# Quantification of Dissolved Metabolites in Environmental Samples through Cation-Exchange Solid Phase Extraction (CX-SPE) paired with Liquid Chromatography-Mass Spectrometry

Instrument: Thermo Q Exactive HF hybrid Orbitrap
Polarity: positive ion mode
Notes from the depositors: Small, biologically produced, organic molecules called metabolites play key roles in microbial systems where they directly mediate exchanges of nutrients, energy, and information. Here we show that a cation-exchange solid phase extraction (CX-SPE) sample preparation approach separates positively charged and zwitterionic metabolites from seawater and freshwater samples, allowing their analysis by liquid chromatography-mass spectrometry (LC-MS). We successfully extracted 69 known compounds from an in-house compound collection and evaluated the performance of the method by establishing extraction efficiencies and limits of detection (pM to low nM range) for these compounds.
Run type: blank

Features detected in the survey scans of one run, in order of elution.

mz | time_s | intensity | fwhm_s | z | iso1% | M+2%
474.144 | 545 | 7.1e4 | 61 | - | - | -
252.049 | 545 | 7.1e4 | 180 | - | - | -
140.057 | 545 | 2.3e4 | 83 | - | - | -
227.430 | 545 | 2.3e4 | 11 | - | - | -
361.603 | 545 | 1.8e4 | 12 | - | - | -
515.988 | 545 | 1.8e4 | 13 | - | - | -
127.050 | 545 | 1.5e4 | 9 | - | - | -
105.045 | 545 | 1.1e5 | 25 | - | - | -
106.053 | 545 | 5.6e4 | 10 | - | - | -
133.063 | 545 | 2.9e4 | 24 | - | - | -
430.022 | 545 | 2.8e4 | 15 | - | - | -
224.099 | 545 | 2.6e4 | 88 | - | - | -
226.210 | 545 | 2.1e4 | 37 | - | - | -
229.199 | 545 | 1.9e4 | 36 | - | - | -
198.185 | 545 | 1.8e4 | 10 | - | - | -
411.260 | 545 | 1.6e4 | 11 | - | - | -
434.039 | 545 | 1.5e4 | 8 | - | - | -
284.160 | 545 | 1.4e4 | 13 | - | - | -
136.021 | 546 | 5.1e4 | 12 | - | - | -
97.065 | 546 | 2.2e4 | 58 | - | - | -
155.081 | 546 | 1.9e4 | 45 | - | - | -
319.054 | 546 | 1.9e4 | 14 | - | - | -
485.134 | 546 | 1.8e4 | 22 | - | - | -
181.170 | 546 | 1.6e4 | 7 | - | - | -
168.946 | 546 | 1.6e4 | 12 | - | - | -
170.027 | 547 | 2.2e4 | 64 | - | - | -
184.108 | 547 | 1.8e4 | 26 | - | - | -
68.050 | 547 | 1.7e4 | 52 | - | - | -
159.030 | 547 | 1.7e4 | 20 | - | - | -
111.081 | 547 | 1.6e4 | 11 | - | - | -
129.139 | 547 | 1.6e4 | 5 | - | - | -
164.136 | 547 | 1.5e4 | 9 | - | - | -
213.160 | 548 | 2.2e4 | 151 | - | - | -
148.112 | 548 | 1.9e4 | 53 | - | - | -
103.956 | 548 | 1.8e4 | 72 | - | - | -
195.113 | 548 | 1.3e4 | 15 | - | - | -
525.105 | 549 | 2.4e4 | 7 | - | - | -
98.985 | 549 | 1.8e4 | 49 | - | - | -
180.113 | 549 | 1.4e4 | 25 | - | - | -
369.598 | 550 | 2.0e4 | 33 | - | - | -
154.050 | 550 | 1.6e4 | 14 | - | - | -
112.039 | 551 | 8.5e4 | 10 | - | - | -
100.051 | 551 | 1.9e4 | 24 | - | - | -
127.061 | 551 | 1.5e4 | 9 | - | - | -
475.704 | 551 | 1.5e4 | 10 | - | - | -
121.076 | 551 | 1.5e4 | 12 | - | - | -
504.123 | 552 | 5.2e4 | 24 | - | - | -
368.600 | 552 | 4.5e4 | 26 | - | - | -
224.128 | 552 | 3.8e4 | 13 | - | - | -
157.133 | 552 | 2.0e4 | 19 | - | - | -
132.056 | 552 | 1.6e4 | 9 | - | - | -
164.107 | 552 | 1.3e4 | 10 | - | - | -
80.948 | 553 | 1.1e5 | 8 | - | - | -
561.082 | 553 | 4.1e4 | 14 | - | - | -
349.994 | 554 | 6.6e4 | 11 | - | - | -
257.152 | 554 | 4.0e4 | 8 | - | - | -
133.063 | 554 | 3.1e4 | 22 | - | - | -
217.107 | 554 | 1.9e4 | 8 | - | - | -
227.426 | 554 | 1.9e4 | 26 | - | - | -
397.397 | 554 | 1.8e4 | 15 | - | - | -
117.102 | 554 | 1.8e4 | 25 | - | - | -
590.062 | 554 | 1.5e4 | 7 | - | - | -
505.120 | 555 | 6.3e4 | 24 | - | - | -
563.079 | 555 | 3.9e4 | 11 | - | - | -
397.580 | 555 | 3.5e4 | 7 | - | - | -
407.952 | 555 | 2.4e4 | 8 | - | - | -
714.211 | 555 | 2.2e4 | 9 | - | - | -
186.221 | 555 | 2.1e4 | 55 | - | - | -
193.002 | 555 | 2.1e4 | 20 | - | - | -
503.625 | 555 | 1.7e4 | 8 | - | - | -
207.124 | 555 | 1.7e4 | 8 | - | - | -
146.081 | 555 | 1.4e4 | 7 | - | - | -
155.087 | 556 | 7.8e4 | 13 | - | - | -
106.053 | 556 | 6.1e4 | 8 | - | - | -
351.991 | 556 | 4.4e4 | 12 | - | - | -
464.992 | 556 | 4.0e4 | 88 | - | - | -
242.223 | 556 | 3.0e4 | 61 | - | - | -
398.578 | 556 | 2.1e4 | 26 | - | - | -
289.176 | 556 | 2.1e4 | 38 | - | - | -
308.009 | 556 | 2.1e4 | 9 | - | - | -
562.081 | 556 | 2.1e4 | 6 | - | - | -
122.060 | 556 | 1.8e4 | 22 | - | - | -
154.097 | 556 | 1.8e4 | 19 | - | - | -
227.138 | 556 | 1.6e4 | 20 | - | - | -
244.118 | 556 | 1.6e4 | 10 | - | - | -
137.071 | 556 | 1.5e4 | 14 | - | - | -
181.097 | 557 | 2.0e4 | 19 | - | - | -
426.558 | 557 | 1.9e4 | 7 | - | - | -
153.066 | 557 | 1.7e4 | 17 | - | - | -
608.667 | 557 | 1.7e4 | 8 | - | - | -
105.045 | 558 | 1.0e5 | 51 | - | - | -
134.081 | 558 | 2.5e4 | 21 | - | - | -
82.049 | 558 | 1.6e4 | 15 | - | - | -
141.066 | 559 | 1.4e4 | 10 | - | - | -
86.097 | 559 | 1.3e4 | 16 | - | - | -
77.039 | 559 | 1.3e4 | 4 | - | - | -
194.128 | 560 | 1.4e4 | 7 | - | - | -
88.022 | 561 | 1.8e4 | 18 | - | - | -
540.535 | 561 | 1.8e4 | 7 | - | - | -
233.112 | 561 | 1.5e4 | 12 | - | - | -
120.056 | 562 | 2.2e4 | 48 | - | - | -
298.176 | 562 | 1.8e4 | 21 | - | - | -
525.105 | 562 | 1.6e4 | 7 | - | - | -
372.961 | 562 | 1.4e4 | 16 | - | - | -
127.050 | 563 | 2.4e4 | 17 | - | - | -
250.178 | 563 | 1.5e4 | 33 | - | - | -
120.081 | 563 | 1.5e4 | 19 | - | - | -
448.193 | 563 | 2.3e4 | 27 | - | - | -
222.113 | 563 | 1.6e4 | 11 | - | - | -
251.055 | 564 | 6.9e4 | 165 | - | - | -
95.050 | 564 | 3.2e4 | 110 | - | - | -
109.101 | 564 | 2.0e4 | 48 | - | - | -
281.149 | 564 | 2.0e4 | 18 | - | - | -
209.154 | 564 | 1.9e4 | 41 | - | - | -
515.987 | 564 | 1.8e4 | 32 | - | - | -
113.046 | 564 | 1.7e4 | 19 | - | - | -
610.263 | 564 | 1.6e4 | 8 | - | - | -
410.374 | 564 | 1.4e4 | 9 | - | - | -
256.263 | 564 | 1.3e4 | 9 | - | - | -
153.102 | 565 | 1.8e4 | 18 | - | - | -
227.175 | 565 | 1.8e4 | 83 | - | - | -
113.060 | 565 | 1.7e4 | 45 | - | - | -
352.259 | 565 | 1.7e4 | 17 | - | - | -
111.081 | 565 | 1.5e4 | 11 | - | - | -
202.108 | 566 | 2.0e4 | 10 | - | - | -
421.048 | 566 | 1.5e4 | 24 | - | - | -
150.091 | 567 | 1.6e4 | 9 | - | - | -
300.885 | 567 | 1.5e4 | 7 | - | - | -
371.228 | 567 | 1.3e4 | 13 | - | - | -
358.162 | 568 | 1.8e4 | 46 | - | - | -
227.423 | 569 | 2.2e4 | 8 | - | - | -
85.040 | 569 | 1.8e4 | 17 | - | - | -
563.079 | 569 | 1.7e4 | 20 | - | - | -
100.112 | 570 | 1.2e5 | 53 | - | - | -
521.216 | 570 | 3.6e4 | 75 | - | - | -
525.105 | 570 | 2.4e4 | 32 | - | - | -
403.594 | 570 | 1.8e4 | 26 | - | - | -
175.098 | 570 | 1.4e4 | 26 | - | - | -
189.019 | 571 | 2.0e4 | 42 | - | - | -
506.039 | 571 | 2.0e4 | 16 | - | - | -
103.956 | 571 | 1.8e4 | 36 | - | - | -
220.133 | 571 | 1.7e4 | 14 | - | - | -
318.300 | 571 | 1.6e4 | 16 | - | - | -
166.086 | 571 | 1.6e4 | 28 | - | - | -
88.022 | 571 | 1.5e4 | 29 | - | - | -
126.077 | 572 | 3.4e4 | 32 | - | - | -
350.612 | 572 | 2.2e4 | 42 | - | - | -
272.152 | 572 | 2.0e4 | 8 | - | - | -
421.172 | 572 | 1.9e4 | 38 | - | - | -
315.300 | 572 | 1.9e4 | 26 | - | - | -
212.257 | 572 | 1.7e4 | 12 | - | - | -
462.142 | 572 | 1.5e4 | 10 | - | - | -
104.107 | 573 | 2.1e4 | 60 | - | - | -
217.107 | 573 | 1.8e4 | 18 | - | - | -
416.215 | 573 | 1.7e4 | 22 | - | - | -
252.025 | 575 | 3.2e4 | 39 | - | - | -
141.066 | 575 | 2.1e4 | 10 | - | - | -
128.071 | 575 | 1.7e4 | 52 | - | - | -
352.047 | 576 | 3.9e4 | 154 | - | - | -
429.198 | 576 | 2.3e4 | 42 | - | - | -
389.600 | 576 | 2.1e4 | 12 | - | - | -
230.150 | 576 | 1.3e4 | 7 | - | - | -
467.146 | 577 | 7.0e4 | 50 | - | - | -
236.081 | 577 | 5.0e4 | 158 | - | - | -
335.158 | 577 | 2.4e4 | 59 | - | - | -
92.071 | 577 | 2.3e4 | 96 | - | - | -
379.591 | 577 | 2.1e4 | 28 | - | - | -
202.180 | 577 | 1.4e4 | 8 | - | - | -
198.185 | 577 | 1.4e4 | 13 | - | - | -
193.159 | 577 | 1.4e4 | 11 | - | - | -
469.704 | 578 | 2.5e4 | 70 | - | - | -
157.170 | 578 | 2.5e4 | 68 | - | - | -
124.039 | 578 | 2.2e4 | 47 | - | - | -
401.248 | 578 | 1.9e4 | 60 | - | - | -
401.206 | 578 | 1.8e4 | 32 | - | - | -
545.124 | 578 | 1.8e4 | 6 | - | - | -
193.002 | 578 | 1.6e4 | 9 | - | - | -
244.118 | 578 | 1.6e4 | 7 | - | - | -
136.076 | 578 | 1.6e4 | 30 | - | - | -
112.062 | 579 | 3.1e4 | 47 | - | - | -
78.956 | 579 | 3.1e4 | 90 | - | - | -
313.143 | 579 | 2.4e4 | 58 | - | - | -
142.123 | 579 | 2.0e4 | 25 | - | - | -
176.139 | 580 | 1.9e4 | 32 | - | - | -
169.097 | 580 | 1.5e4 | 24 | - | - | -
219.047 | 580 | 2.1e4 | 44 | - | - | -
399.347 | 580 | 1.9e4 | 25 | - | - | -
158.118 | 580 | 1.6e4 | 25 | - | - | -
284.160 | 580 | 1.5e4 | 20 | - | - | -
151.032 | 580 | 1.4e4 | 13 | - | - | -
362.023 | 581 | 2.6e4 | 42 | - | - | -
234.918 | 581 | 2.4e4 | 39 | - | - | -
356.880 | 581 | 1.6e4 | 7 | - | - | -
164.093 | 581 | 1.4e4 | 7 | - | - | -
194.128 | 581 | 1.3e4 | 18 | - | - | -
108.081 | 582 | 1.8e4 | 38 | - | - | -
434.039 | 582 | 1.8e4 | 19 | - | - | -
121.076 | 582 | 1.6e4 | 17 | - | - | -
149.060 | 582 | 1.5e4 | 18 | - | - | -
61.042 | 582 | 1.3e4 | 11 | - | - | -
